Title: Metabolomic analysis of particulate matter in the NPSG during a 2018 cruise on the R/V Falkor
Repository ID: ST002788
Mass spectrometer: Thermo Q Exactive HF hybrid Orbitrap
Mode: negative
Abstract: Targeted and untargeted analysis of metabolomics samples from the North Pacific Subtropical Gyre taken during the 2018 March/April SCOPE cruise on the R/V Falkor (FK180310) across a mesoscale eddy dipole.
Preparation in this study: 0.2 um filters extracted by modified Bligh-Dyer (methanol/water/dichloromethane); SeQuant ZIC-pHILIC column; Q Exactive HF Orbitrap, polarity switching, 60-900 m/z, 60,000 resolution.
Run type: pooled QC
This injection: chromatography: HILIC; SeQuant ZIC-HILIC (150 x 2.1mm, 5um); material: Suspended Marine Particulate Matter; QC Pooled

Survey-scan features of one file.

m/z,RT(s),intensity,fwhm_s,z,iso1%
165.078,1100,1.6e5,10,-,-
133.059,1100,1.1e5,9,-,-
179.057,1100,7.5e4,7,-,-
127.050,1101,1.3e5,22,-,-
289.130,1101,1.0e5,9,-,-
193.973,1101,7.3e4,10,-,-
277.130,1102,1.5e5,56,-,-
174.940,1102,1.3e5,8,-,-
92.959,1102,8.9e4,14,-,-
89.023,1104,1.5e5,10,-,-
146.054,1104,1.0e5,6,-,-
103.039,1104,8.1e4,10,-,-
96.976,1104,8.0e4,13,-,-
215.093,1104,7.7e4,17,-,-
114.935,1104,2.8e5,189,-,-
61.009,1104,1.6e5,61,-,-
60.974,1105,1.6e5,7,-,-
137.940,1105,1.0e5,7,-,-
131.035,1106,5.6e5,5,-,-
111.019,1106,2.9e5,15,-,-
216.089,1106,2.1e5,9,-,-
116.024,1106,2.0e5,5,-,-
198.078,1106,1.9e5,15,-,-
134.071,1106,1.9e5,16,-,-
110.043,1106,1.8e5,41,-,-
89.013,1106,1.7e5,16,-,-
133.040,1106,1.7e5,10,-,-
123.019,1106,1.6e5,5,-,-
150.030,1106,1.6e5,11,-,-
139.050,1106,1.5e5,13,-,-
108.039,1106,1.3e5,6,-,-
117.019,1106,1.3e5,13,-,-
135.030,1106,1.1e5,8,-,-
60.967,1107,6.2e5,8,-,-
94.029,1107,1.6e5,19,-,-
61.002,1108,7.0e5,8,-,-
60.974,1109,1.7e5,20,-,-
272.925,1110,8.3e4,9,-,-
105.959,1111,1.1e5,15,-,-
84.008,1112,1.3e5,65,-,-
116.933,1113,1.6e5,37,-,-
95.979,1113,1.2e5,25,-,-
61.115,1115,6.0e5,16,-,-
60.870,1115,6.0e5,9,-,-
346.872,1115,9.6e4,16,-,-
135.982,1115,9.9e4,11,-,-
201.077,1116,1.9e5,14,-,-
138.019,1116,1.0e5,9,-,-
157.051,1117,4.0e5,6,-,-
61.010,1117,1.8e5,16,-,-
146.071,1117,1.5e5,6,-,-
60.979,1117,1.3e5,17,-,-
89.023,1117,1.2e5,9,-,-
142.962,1117,1.1e5,13,-,-
161.082,1117,1.1e5,61,-,-
172.062,1118,2.1e5,7,-,-
139.050,1118,1.6e5,19,-,-
94.913,1118,1.5e5,27,-,-
135.055,1118,1.5e5,33,-,-
134.071,1118,1.3e5,7,-,-
203.093,1118,1.2e5,26,-,-
84.019,1118,1.2e5,8,-,-
188.954,1118,1.0e5,9,-,-
143.070,1118,1.0e5,17,-,-
135.030,1118,1.0e5,6,-,-
65.013,1119,6.9e5,5,-,-
131.035,1119,5.1e5,6,-,-
118.040,1119,4.9e5,6,-,-
130.040,1119,4.7e5,6,-,-
133.051,1119,4.2e5,5,-,-
171.067,1119,4.2e5,18,-,-
90.009,1119,3.2e5,7,-,-
93.008,1119,3.1e5,6,-,-
187.062,1119,2.5e5,12,-,-
177.077,1119,2.3e5,16,-,-
116.024,1119,2.2e5,6,-,-
164.046,1119,2.1e5,28,-,-
123.019,1119,1.7e5,12,-,-
173.082,1119,1.6e5,14,-,-
216.089,1119,1.3e5,6,-,-
174.067,1119,1.2e5,6,-,-
60.975,1119,1.2e5,6,-,-
76.987,1119,1.1e5,7,-,-
178.062,1119,1.0e5,8,-,-
152.046,1120,2.0e5,14,-,-
277.130,1120,1.2e5,16,-,-
171.138,1120,1.2e5,17,-,-
108.039,1120,1.2e5,9,-,-
119.060,1120,7.1e4,6,-,-
61.005,1121,1.2e5,6,-,-
213.073,1121,1.1e5,11,-,-
60.870,1122,5.5e5,13,-,-
114.019,1123,2.4e5,14,-,-
94.004,1123,1.3e5,15,-,-
213.149,1123,9.4e4,19,-,-
184.938,1123,8.7e4,10,-,-
114.985,1124,1.1e5,8,-,-
174.974,1124,8.4e4,5,-,-
61.017,1125,6.8e5,8,-,-
227.326,1125,1.8e5,7,-,-
140.046,1125,1.3e5,29,-,-
101.023,1125,1.3e5,97,-,-
129.091,1125,1.0e5,25,-,-
133.059,1125,8.3e4,22,-,-
227.322,1128,1.9e5,17,-,-
216.089,1128,1.1e5,15,-,-
75.008,1129,2.4e5,36,-,-
61.004,1129,1.7e5,6,-,-
87.019,1129,9.5e4,7,-,-
60.967,1130,5.3e5,11,-,-
69.008,1131,2.1e5,6,-,-
67.029,1131,1.9e5,10,-,-
96.056,1131,1.4e5,5,-,-
61.036,1131,1.3e5,15,-,-
184.062,1131,1.1e5,11,-,-
84.019,1131,1.0e5,10,-,-
97.065,1131,9.3e4,12,-,-
179.057,1131,7.9e4,7,-,-
272.925,1133,1.0e5,15,-,-
220.179,1133,7.3e4,6,-,-
174.974,1134,1.0e5,5,-,-
173.977,1134,8.4e4,16,-,-
134.960,1135,1.0e5,5,-,-
134.981,1136,5.5e5,54,-,-
78.918,1136,2.1e5,136,-,-
155.999,1136,1.6e5,8,-,-
214.934,1136,1.0e5,12,-,-
117.019,1136,9.4e4,10,-,-
60.974,1136,1.7e5,14,-,-
150.959,1138,1.7e5,57,-,-
256.947,1138,1.3e5,29,-,-
85.028,1138,9.3e4,20,-,-
156.939,1138,7.8e4,6,-,-
135.970,1139,1.1e5,26,-,-
277.129,1139,1.0e5,4,-,-
213.073,1140,1.1e5,16,-,-
95.979,1142,9.2e4,8,-,-
60.870,1144,5.3e5,21,-,-
98.966,1144,1.6e5,10,-,-
166.054,1144,1.2e5,11,-,-
69.008,1144,1.2e5,5,-,-
93.008,1145,3.4e5,5,-,-
228.089,1145,1.4e5,15,-,-
108.039,1145,1.2e5,15,-,-
219.088,1145,1.0e5,26,-,-
110.024,1145,9.1e4,5,-,-
103.039,1145,8.8e4,9,-,-
203.093,1145,8.1e4,5,-,-
61.009,1146,1.6e5,21,-,-
101.034,1147,1.8e5,49,-,-
127.050,1147,1.3e5,28,-,-
120.019,1147,1.2e5,17,-,-
116.927,1147,1.1e5,20,-,-
164.082,1147,1.0e5,7,-,-
137.046,1147,9.6e4,5,-,-
159.030,1147,9.4e4,7,-,-
60.983,1148,6.6e5,7,-,-
61.036,1148,1.8e5,25,-,-
156.056,1148,1.3e5,8,-,-
200.094,1148,1.2e5,6,-,-
322.919,1148,9.5e4,6,-,-
61.027,1149,2.4e5,17,-,-
205.072,1149,1.8e5,21,-,-
174.078,1149,8.1e4,8,-,-
92.959,1149,7.0e4,7,-,-
60.967,1150,5.6e5,6,-,-
90.009,1150,3.1e5,18,-,-
186.078,1150,3.0e5,17,-,-
116.024,1150,2.1e5,22,-,-
146.035,1150,2.1e5,18,-,-
164.046,1150,2.0e5,19,-,-
119.060,1150,1.4e5,12,-,-
108.056,1150,1.0e5,14,-,-
147.030,1150,8.8e4,7,-,-
60.870,1153,6.5e5,4,-,-
186.933,1153,1.6e5,29,-,-
60.974,1153,1.4e5,19,-,-
172.062,1154,2.3e5,20,-,-
190.073,1154,2.2e5,11,-,-
133.040,1154,2.1e5,24,-,-
61.998,1154,1.7e5,6,-,-
215.093,1154,1.5e5,17,-,-
203.093,1154,1.2e5,8,-,-
210.078,1154,9.5e4,5,-,-
105.959,1154,9.3e4,26,-,-
102.988,1155,3.3e5,41,-,-
137.940,1155,2.9e5,34,-,-
129.091,1155,1.1e5,18,-,-
150.030,1156,1.6e5,11,-,-
94.004,1156,1.3e5,16,-,-
133.059,1156,9.7e4,16,-,-
124.051,1157,4.4e5,5,-,-
216.089,1157,2.0e5,24,-,-
110.043,1157,1.7e5,25,-,-
201.077,1157,1.6e5,27,-,-
139.050,1157,1.5e5,12,-,-
67.029,1157,1.5e5,8,-,-
165.077,1157,1.3e5,16,-,-
256.947,1157,1.2e5,13,-,-
160.062,1157,8.7e4,5,-,-
